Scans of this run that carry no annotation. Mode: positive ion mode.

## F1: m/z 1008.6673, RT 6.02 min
(685.4517;100)
(1008.6615;87)
(227.1576;42)
(568.3930;41)
(441.2646;40)
(686.4559;37)
(324.2067;27)
(455.3005;22)
(342.2102;21)
(550.3848;19)

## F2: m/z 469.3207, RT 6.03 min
(469.3145;100)
(368.3413;35)
(311.2855;22)
(329.1644;7)
(369.3430;6)
(328.3146;6)
(102.0571;5)
(229.1345;5)
(467.2934;4)
(312.2862;4)

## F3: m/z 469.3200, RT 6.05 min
(469.3167;100)
(368.3415;28)
(311.2803;27)
(369.3524;12)
(188.0493;8)
(102.0576;5)
(312.2864;5)
(328.3083;5)
(229.1429;4)
(394.3586;4)

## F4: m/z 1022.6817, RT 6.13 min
(685.4503;100)
(1022.6811;86)
(441.2644;48)
(686.4542;34)
(469.3229;32)
(582.4095;32)
(227.1572;28)
(338.2224;27)
(451.3119;23)
(328.1754;23)

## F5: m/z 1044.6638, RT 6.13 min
(1044.6632;100)
(707.4421;1)

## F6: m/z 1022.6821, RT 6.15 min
(685.4507;100)
(1022.6829;89)
(441.2657;50)
(686.4539;42)
(582.4099;32)
(469.3230;30)
(338.2221;28)
(227.1566;27)
(451.3119;24)
(328.1756;23)

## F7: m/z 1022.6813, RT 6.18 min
(685.4510;100)
(1022.6813;85)
(441.2654;57)
(686.4543;43)
(469.3225;39)
(582.4106;36)
(227.1564;33)
(338.2223;28)
(451.3128;24)
(328.1761;24)

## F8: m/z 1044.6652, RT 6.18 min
(1044.6638;100)
(800.4734;1)
(707.4460;1)

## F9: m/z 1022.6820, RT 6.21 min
(685.4496;100)
(1022.6827;78)
(441.2656;49)
(469.3222;32)
(686.4531;32)
(582.4097;30)
(227.1576;29)
(338.2227;29)
(356.2328;24)
(328.1747;21)

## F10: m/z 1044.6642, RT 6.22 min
(1044.6639;100)
(800.4960;1)

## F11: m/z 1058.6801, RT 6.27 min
(1058.6796;100)
(707.4305;1)

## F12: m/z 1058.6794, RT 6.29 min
(1058.6796;100)

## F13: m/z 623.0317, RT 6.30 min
(540.0036;100)
(623.0315;93)
(477.9850;38)
(558.0143;33)
(455.9832;22)
(475.9886;22)
(393.9620;20)
(415.9657;15)
(413.9702;13)
(331.9432;12)

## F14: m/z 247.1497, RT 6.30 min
(124.0569;100)
(120.0504;35)
(148.0588;31)
(154.0477;25)
(165.0880;12)
(107.0270;11)
(98.0258;10)
(83.0228;7)
(125.0576;6)
(172.0906;4)

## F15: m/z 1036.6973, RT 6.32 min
(685.4512;100)
(1036.6973;91)
(441.2651;46)
(686.4548;38)
(483.3401;31)
(227.1574;30)
(596.4266;27)
(352.2389;25)
(328.1755;23)
(465.3284;22)

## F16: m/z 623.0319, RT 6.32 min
(540.0035;100)
(623.0315;94)
(477.9848;40)
(558.0142;33)
(393.9630;22)
(475.9886;21)
(455.9815;21)
(415.9657;15)
(413.9706;13)
(331.9433;12)

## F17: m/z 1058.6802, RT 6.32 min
(1058.6793;100)
(707.4340;1)
(814.5007;1)

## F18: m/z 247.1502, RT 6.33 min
(124.0568;100)
(148.0593;20)
(120.0515;14)
(154.0495;10)
(98.0255;10)
(165.0894;7)
(103.0198;5)

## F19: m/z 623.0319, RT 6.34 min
(540.0040;100)
(623.0317;83)
(477.9849;37)
(558.0155;30)
(393.9626;24)
(475.9900;23)
(455.9826;20)
(413.9698;15)
(415.9656;15)
(331.9432;12)

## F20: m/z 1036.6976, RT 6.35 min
(685.4512;100)
(1036.6978;95)
(686.4542;35)
(441.2653;34)
(596.4255;29)
(227.1576;27)
(483.3375;24)
(352.2380;22)
(465.3265;21)
(455.2826;18)

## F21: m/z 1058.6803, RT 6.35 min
(1058.6818;100)
(1058.5505;1)

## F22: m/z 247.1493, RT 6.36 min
(124.0564;100)
(148.0616;29)
(154.0480;17)
(120.0488;13)
(125.0605;5)
(70.0262;4)
(181.0754;3)

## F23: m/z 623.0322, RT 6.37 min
(540.0037;100)
(623.0317;87)
(477.9850;37)
(558.0146;33)
(475.9893;23)
(393.9624;23)
(455.9823;17)
(413.9698;15)
(415.9657;15)
(331.9424;13)

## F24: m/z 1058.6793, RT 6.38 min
(1058.6815;100)
(707.4367;1)

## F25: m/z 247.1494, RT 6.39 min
(124.0568;100)
(120.0501;29)
(148.0601;15)
(154.0488;14)
(107.0282;12)
(165.0892;11)
(98.0260;11)
(125.0598;8)
(172.0869;7)
(83.0243;4)

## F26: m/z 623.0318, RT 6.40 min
(540.0037;100)
(623.0319;90)
(477.9850;41)
(558.0150;34)
(475.9902;24)
(393.9626;24)
(455.9825;20)
(413.9697;16)
(415.9655;15)
(331.9427;14)

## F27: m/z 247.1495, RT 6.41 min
(124.0572;100)
(148.0593;25)
(154.0472;13)
(120.0504;12)
(165.0899;9)
(172.0863;7)
(98.0259;4)
(217.1127;4)
(103.0224;4)
(125.0561;4)

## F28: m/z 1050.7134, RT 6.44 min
(1050.7157;100)
(699.4652;65)
(455.2801;48)
(227.1564;36)
(685.4495;35)
(596.4270;30)
(700.4688;23)
(483.3390;23)
(342.1916;22)
(709.5126;20)

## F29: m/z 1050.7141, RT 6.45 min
(1050.7130;100)
(699.4677;93)
(455.2823;58)
(596.4263;37)
(700.4704;35)
(342.1921;34)
(227.1567;32)
(483.3394;29)
(465.3265;23)
(568.3678;21)

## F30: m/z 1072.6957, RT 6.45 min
(1072.6954;100)
(828.5201;1)
(1044.7032;1)

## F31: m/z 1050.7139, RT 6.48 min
(1050.7124;100)
(699.4653;98)
(455.2817;62)
(342.1930;40)
(227.1582;35)
(483.3406;34)
(700.4713;34)
(596.4281;29)
(685.4492;27)
(352.2408;27)

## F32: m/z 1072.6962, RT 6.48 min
(1072.6948;100)
(443.2336;1)

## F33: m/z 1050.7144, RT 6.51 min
(1050.7134;100)
(699.4667;98)
(455.2826;62)
(700.4714;47)
(342.1920;42)
(596.4248;39)
(227.1563;37)
(483.3377;35)
(937.6324;33)
(685.4504;28)

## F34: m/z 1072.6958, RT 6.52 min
(1072.6960;100)
(1069.6061;2)
(70.1799;2)

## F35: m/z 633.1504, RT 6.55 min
(633.1484;100)
(357.0576;8)
(356.0616;7)
(299.0498;6)
(223.0437;6)
(355.0581;6)
(225.0310;5)
(300.0500;5)
(286.9917;4)
(358.0574;4)

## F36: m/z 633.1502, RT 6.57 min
(633.1494;100)
(357.0603;11)
(355.0596;7)
(356.0602;7)
(301.0465;6)
(223.0460;5)
(299.0491;5)
(225.0255;4)
(284.9947;4)
(286.9929;4)

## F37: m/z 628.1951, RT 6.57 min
(355.0595;100)
(223.0445;48)
(299.0489;44)
(356.0616;44)
(284.9951;42)
(225.0243;29)
(359.0199;21)
(357.0594;19)
(281.0362;18)
(371.0921;16)

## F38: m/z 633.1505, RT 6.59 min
(633.1498;100)
(357.0578;15)
(223.0447;11)
(355.0597;8)
(356.0595;7)
(299.0483;7)
(300.0492;6)
(286.9930;6)
(284.9964;6)
(301.0464;6)

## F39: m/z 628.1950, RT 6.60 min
(355.0609;100)
(223.0444;52)
(299.0484;52)
(284.9951;51)
(356.0606;49)
(225.0236;34)
(359.0188;34)
(357.0577;26)
(281.0366;19)
(371.0919;18)

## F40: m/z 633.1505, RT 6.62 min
(633.1510;100)
(357.0588;17)
(301.0465;14)
(355.0589;13)
(223.0432;13)
(356.0609;11)
(286.9946;8)
(225.0299;8)
(284.9934;8)
(227.0211;7)

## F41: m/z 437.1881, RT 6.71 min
(437.1875;100)
(223.0757;7)
(435.2086;7)
(326.1935;7)
(172.9992;6)
(211.1180;5)
(301.0990;5)

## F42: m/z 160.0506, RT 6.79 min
(130.0360;100)
(160.0506;31)
(143.0448;28)
(132.0531;19)
(115.0232;17)
(103.0217;10)
(117.0283;10)
(131.0420;8)
(142.0401;8)
(120.0250;5)

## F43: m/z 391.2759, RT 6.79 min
(148.9969;100)
(149.9994;11)
(225.0216;5)

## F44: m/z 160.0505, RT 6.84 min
(130.0361;100)
(143.0450;39)
(160.0517;34)
(115.0233;24)
(132.0528;17)
(131.0405;12)
(117.0267;11)
(142.0379;8)
(158.0346;5)
(116.0266;5)

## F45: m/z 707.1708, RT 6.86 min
(707.1713;100)
(357.0578;15)
(355.0602;10)
(223.0444;7)
(537.4855;6)
(361.0163;6)
(284.9941;5)
(356.0630;5)
(358.0591;5)
(359.0216;5)

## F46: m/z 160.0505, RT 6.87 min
(130.0357;100)
(160.0496;28)
(143.0460;24)
(115.0240;16)
(132.0513;12)
(142.0378;9)
(131.0428;9)
(117.0263;8)

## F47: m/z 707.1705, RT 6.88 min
(707.1704;100)
(357.0594;11)
(355.0598;8)
(223.0448;7)
(356.0607;7)
(361.0161;6)
(299.0482;6)
(359.0179;5)
(225.0275;5)
(284.9957;4)

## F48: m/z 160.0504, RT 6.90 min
(130.0363;100)
(143.0450;36)
(132.0515;33)
(160.0511;32)
(117.0266;28)
(115.0224;21)
(131.0420;11)
(158.0360;8)
(142.0362;8)
(133.0531;6)

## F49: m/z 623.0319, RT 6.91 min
(540.0038;100)
(623.0315;87)
(477.9851;39)
(558.0148;32)
(475.9895;24)
(393.9631;23)
(455.9824;21)
(413.9699;15)
(415.9663;14)
(331.9424;12)

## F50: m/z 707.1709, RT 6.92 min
(707.1710;100)
(357.0573;15)
(356.0616;8)
(355.0592;8)
(301.0476;6)
(361.0177;6)
(299.0506;5)
(223.0443;5)
(284.9939;5)
(359.0188;5)

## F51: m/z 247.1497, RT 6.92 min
(124.0572;100)
(148.0598;24)
(120.0505;12)
(107.0275;10)
(154.0473;7)
(98.0268;6)
(125.0598;6)
(189.0909;5)
(165.0896;4)
(83.0244;4)

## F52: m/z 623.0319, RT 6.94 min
(540.0041;100)
(623.0319;89)
(477.9846;38)
(558.0155;34)
(475.9892;25)
(393.9629;23)
(455.9827;21)
(413.9698;14)
(415.9659;14)
(331.9427;13)

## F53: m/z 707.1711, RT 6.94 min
(707.1710;100)
(357.0587;14)
(355.0591;12)
(356.0612;10)
(223.0447;7)
(299.0488;6)
(361.0188;6)
(284.9956;6)
(358.0604;5)
(301.0441;5)

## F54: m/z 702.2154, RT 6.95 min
(355.0605;100)
(299.0478;52)
(359.0193;48)
(356.0609;43)
(223.0433;40)
(284.9948;28)
(371.0912;23)
(357.0582;21)
(225.0252;20)
(281.0380;18)

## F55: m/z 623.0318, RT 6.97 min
(540.0039;100)
(623.0311;88)
(477.9843;37)
(558.0154;33)
(393.9626;23)
(475.9901;22)
(455.9816;20)
(413.9700;16)
(415.9656;15)
(331.9421;13)

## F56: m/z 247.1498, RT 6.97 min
(124.0571;100)
(148.0602;26)
(107.0295;13)
(165.0894;12)
(120.0476;9)
(154.0468;8)
(125.0623;5)
(83.0252;5)
(98.0282;5)
(189.0916;3)

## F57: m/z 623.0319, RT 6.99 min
(540.0035;100)
(623.0318;81)
(477.9848;39)
(558.0146;33)
(393.9629;26)
(475.9899;24)
(455.9819;19)
(413.9706;15)
(331.9429;14)
(415.9654;14)

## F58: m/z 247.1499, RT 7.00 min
(124.0571;100)
(148.0601;28)
(120.0496;10)
(107.0281;8)
(165.0909;8)
(154.0472;8)
(125.0588;6)
(83.0241;4)
(149.0593;3)
(70.0271;3)

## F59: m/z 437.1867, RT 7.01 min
(437.1864;100)
(435.2986;10)
(211.1224;6)
(180.9554;4)

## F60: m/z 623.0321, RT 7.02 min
(540.0038;100)
(623.0316;89)
(477.9851;38)
(558.0145;34)
(393.9628;25)
(475.9890;23)
(455.9823;19)
(413.9700;16)
(331.9427;15)
(415.9659;15)

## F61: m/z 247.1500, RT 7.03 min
(124.0571;100)
(148.0597;27)
(120.0492;13)
(154.0479;7)
(125.0617;6)
(165.0896;6)
(83.0231;6)
(107.0258;5)
(65.9932;2)

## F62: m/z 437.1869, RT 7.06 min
(437.1865;100)
(211.1240;12)
(172.9952;8)
(183.1236;7)
(435.3047;7)
(105.0410;7)
(184.8655;7)
(435.2240;6)
(123.0116;5)
(303.1104;5)

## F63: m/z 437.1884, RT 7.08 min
(437.1869;100)
(183.1266;11)
(172.9960;9)
(179.9767;7)
(435.2664;7)
(177.0638;6)
(198.9679;5)

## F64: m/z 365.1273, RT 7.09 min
(284.2830;100)
(285.2853;25)
(148.9975;13)
(365.1294;6)
(102.0573;6)

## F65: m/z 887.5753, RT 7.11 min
(887.5751;100)
(645.3431;7)
(299.2412;2)
(383.2160;2)
(300.2475;1)
(646.3497;1)
(885.4390;1)

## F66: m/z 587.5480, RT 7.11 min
(587.5467;100)
(558.0203;19)
(585.4379;8)
(331.9406;3)
(437.1810;3)
(475.9887;3)
(585.2782;2)

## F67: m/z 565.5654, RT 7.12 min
(282.2650;100)
(310.2979;99)
(299.2942;25)
(311.2991;25)
(283.2692;24)
(281.2819;24)
(309.3139;22)
(327.3243;20)
(284.2803;12)
(312.3011;9)

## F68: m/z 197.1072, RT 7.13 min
(154.0474;100)
(169.1087;38)
(98.0263;36)
(70.0268;35)
(124.0814;33)
(197.1061;30)
(72.0426;27)
(91.0191;21)
(153.0381;18)
(100.0408;16)

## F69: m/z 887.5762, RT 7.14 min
(887.5756;100)
(645.3477;10)
(646.3486;3)
(383.2235;2)
(647.3630;1)
(300.2581;1)
(299.2470;1)
(627.3524;1)

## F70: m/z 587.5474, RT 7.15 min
(587.5482;100)
(558.0167;14)
(586.0443;4)
(475.9939;3)
(585.4363;3)
(437.1886;2)
(585.2860;2)
(559.0203;2)
(585.3821;2)

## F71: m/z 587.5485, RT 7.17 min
(587.5477;100)
(558.0135;9)
(586.0441;4)
(585.4359;3)
(437.1886;3)
(283.2493;2)
(371.1645;2)
(475.9904;1)
(319.1491;1)
(455.9878;1)

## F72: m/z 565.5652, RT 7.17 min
(282.2647;100)
(310.2982;94)
(281.2787;25)
(299.2922;24)
(283.2676;22)
(311.3005;20)
(327.3232;19)
(309.3126;14)
(328.3304;7)
(312.3122;7)

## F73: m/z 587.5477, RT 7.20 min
(587.5466;100)
(558.0152;11)
(585.4749;3)
(531.2447;2)
(475.1801;2)
(585.2883;2)
(233.1348;2)
(455.9857;1)
(438.1925;1)
(559.0149;1)

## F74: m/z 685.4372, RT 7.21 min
(685.4368;100)
(311.2839;1)

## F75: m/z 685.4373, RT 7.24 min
(685.4379;100)
(497.2701;1)

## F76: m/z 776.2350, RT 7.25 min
(355.0608;100)
(299.0485;46)
(359.0192;42)
(356.0605;39)
(284.9954;34)
(223.0447;31)
(371.0916;29)
(429.0826;23)
(357.0592;22)
(281.0368;17)

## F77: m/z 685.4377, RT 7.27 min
(685.4373;100)
(685.3290;1)

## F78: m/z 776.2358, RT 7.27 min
(355.0598;100)
(299.0492;44)
(359.0185;42)
(356.0599;39)
(223.0443;31)
(284.9954;28)
(371.0923;26)
(357.0577;21)
(429.0818;20)
(281.0368;14)

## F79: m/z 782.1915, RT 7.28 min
(782.1925;100)
(357.0594;16)
(355.0616;12)
(356.0595;11)
(358.0603;9)
(299.0501;9)
(361.0158;7)
(301.0448;7)
(124.0575;6)
(223.0454;6)

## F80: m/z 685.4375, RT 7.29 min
(685.4369;100)

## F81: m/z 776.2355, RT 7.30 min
(355.0597;100)
(299.0477;52)
(356.0612;37)
(359.0188;31)
(223.0446;25)
(371.0915;25)
(284.9950;21)
(357.0574;20)
(429.0816;19)
(341.0079;17)

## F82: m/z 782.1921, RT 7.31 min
(782.1907;100)
(607.3866;34)
(124.0567;33)
(551.3318;33)
(122.0654;31)
(495.2611;26)
(357.0578;25)
(663.4541;25)
(301.0457;22)
(356.0645;19)

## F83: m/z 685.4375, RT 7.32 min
(685.4370;100)

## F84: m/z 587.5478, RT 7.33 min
(587.5483;100)
(558.0172;17)
(585.4348;2)
(475.1805;2)
(585.4851;2)
(393.9588;2)
(437.1964;2)

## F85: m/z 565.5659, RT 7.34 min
(282.2650;100)
(310.2977;93)
(327.3245;25)
(311.3011;24)
(309.3130;21)
(283.2682;20)
(299.2945;19)
(281.2800;14)
(300.2981;8)
(284.2792;6)

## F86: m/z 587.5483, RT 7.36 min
(587.5468;100)
(558.0125;20)
(585.4852;4)
(585.4304;4)
(437.1820;3)
(475.9881;3)
(137.0298;2)
(284.2538;2)
(529.4569;2)
(585.2548;2)

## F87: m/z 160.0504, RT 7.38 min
(130.0362;100)
(160.0517;45)
(132.0523;37)
(143.0446;32)
(115.0242;18)
(117.0256;11)
(131.0406;11)
(142.0396;7)
(102.0119;5)

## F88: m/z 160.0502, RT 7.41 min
(130.0365;100)
(160.0491;40)
(143.0452;32)
(132.0517;27)
(115.0229;27)
(117.0261;16)
(142.0373;8)
(158.0370;8)
(144.0501;6)
(118.0335;6)

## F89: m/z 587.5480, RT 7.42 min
(587.5469;100)
(558.0148;14)
(586.0411;4)
(585.4587;4)
(287.9327;3)
(437.1882;3)
(393.9588;2)
(283.2475;2)
(475.9924;2)
(455.9893;2)

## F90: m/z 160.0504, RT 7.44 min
(130.0361;100)
(160.0496;41)
(143.0454;33)
(115.0235;29)
(132.0515;25)
(131.0406;24)
(117.0268;19)
(118.0330;8)
(142.0390;6)
(144.0488;5)

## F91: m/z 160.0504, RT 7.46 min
(130.0362;100)
(143.0448;34)
(160.0520;25)
(115.0235;23)
(132.0514;23)
(117.0260;20)
(142.0380;10)
(131.0402;9)
(105.0373;5)
(144.0278;5)

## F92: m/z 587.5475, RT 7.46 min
(587.5468;100)
(558.0139;8)
(585.4399;3)
(437.1940;2)
(546.3683;1)
(190.8801;1)
(585.3651;1)
(519.2571;1)
(559.0200;1)
(310.3061;1)

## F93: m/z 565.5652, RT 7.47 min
(282.2650;100)
(310.2979;79)
(309.3143;23)
(283.2665;23)
(311.2989;22)
(299.2927;19)
(327.3257;19)
(281.2797;14)
(284.2744;7)
(312.3141;6)

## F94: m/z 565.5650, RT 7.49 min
(282.2654;100)
(310.2993;85)
(311.3004;20)
(299.2930;19)
(283.2675;17)
(327.3248;16)
(309.3141;15)
(281.2799;15)
(300.2924;6)
(565.5726;5)

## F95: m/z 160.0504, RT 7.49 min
(130.0357;100)
(160.0508;44)
(143.0464;43)
(115.0226;23)
(132.0509;23)
(117.0270;14)
(131.0433;11)
(142.0376;10)
(158.0328;6)
(144.0459;6)

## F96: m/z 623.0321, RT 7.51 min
(540.0033;100)
(623.0318;91)
(477.9852;40)
(558.0155;33)
(393.9632;24)
(475.9897;24)
(455.9818;21)
(413.9696;17)
(415.9657;14)
(331.9425;14)

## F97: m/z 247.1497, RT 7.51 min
(124.0568;100)
(148.0597;28)
(165.0885;10)
(120.0505;10)
(125.0611;8)
(154.0471;6)
(107.0283;5)
(189.0917;4)

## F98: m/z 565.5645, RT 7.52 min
(282.2658;100)
(310.2983;74)
(311.3010;26)
(283.2681;20)
(299.2938;20)
(327.3261;14)
(309.3148;12)
(281.2825;12)
(328.3281;5)
(300.2964;4)

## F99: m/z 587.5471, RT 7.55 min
(587.5471;100)
(558.0170;7)
(585.4436;2)
(437.1873;1)
(559.0253;1)
(211.1214;1)
(109.0673;1)
(123.0099;1)

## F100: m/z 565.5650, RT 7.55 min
(282.2650;100)
(310.2990;94)
(311.2989;25)
(327.3241;22)
(281.2797;21)
(299.2909;19)
(309.3144;18)
(283.2668;17)
(328.3293;8)
(312.3114;8)

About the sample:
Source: Roseomonas sp.
Acquired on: impact HD
Material: culture extract of skin isolate
Medium: TSB
Setting: human skin isolate
Extract: SPE HLB, 100% MeOH elution
Project: Human Skin Microbiome Isolates
